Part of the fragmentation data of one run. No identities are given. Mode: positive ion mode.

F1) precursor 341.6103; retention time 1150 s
1. 109.1464 [32%]
2. 117.0533 [21%]
3. 123.1293 [28%]
4. 137.1743 [19%]
5. 193.1841 [23%]
6. 267.3034 [20%]
7. 285.2512 [100%]
8. 296.7719 [22%]
9. 308.2095 [37%]
10. 323.2183 [31%]

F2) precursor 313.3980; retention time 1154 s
1. 116.9969 [44%]
2. 123.1060 [100%]
3. 137.1155 [33%]
4. 151.0671 [65%]
5. 173.1789 [35%]
6. 186.9801 [41%]
7. 195.1154 [39%]
8. 257.2315 [74%]
9. 289.2107 [39%]
10. 310.9103 [32%]

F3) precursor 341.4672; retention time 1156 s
1. 109.1086 [42%]
2. 191.1640 [23%]
3. 215.0844 [24%]
4. 240.0534 [43%]
5. 284.2252 [19%]
6. 285.2679 [100%]
7. 301.2720 [19%]
8. 305.0220 [33%]
9. 322.1624 [19%]
10. 323.2789 [23%]

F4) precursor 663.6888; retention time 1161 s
1. 495.1754 [14%]
2. 496.2161 [6%]
3. 551.2750 [60%]
4. 552.2557 [26%]
5. 553.2872 [5%]
6. 607.3090 [100%]
7. 608.2601 [39%]
8. 609.2737 [5%]

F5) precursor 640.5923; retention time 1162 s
1. 196.1141 [100%]
2. 197.1950 [12%]
3. 214.1565 [32%]
4. 314.1404 [6%]
5. 314.9598 [7%]
6. 427.1873 [30%]
7. 427.3658 [12%]
8. 526.8060 [12%]
9. 527.1822 [32%]
10. 575.2098 [6%]

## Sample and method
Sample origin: Fungi
Acquired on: amaZon X
Preparation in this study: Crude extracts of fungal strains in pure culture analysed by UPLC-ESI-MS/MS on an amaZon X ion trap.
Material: crude extract of pure fungal culture
Method: UPLC-ESI-MS/MS, amaZon X
Setting: root endosphere isolate
Study: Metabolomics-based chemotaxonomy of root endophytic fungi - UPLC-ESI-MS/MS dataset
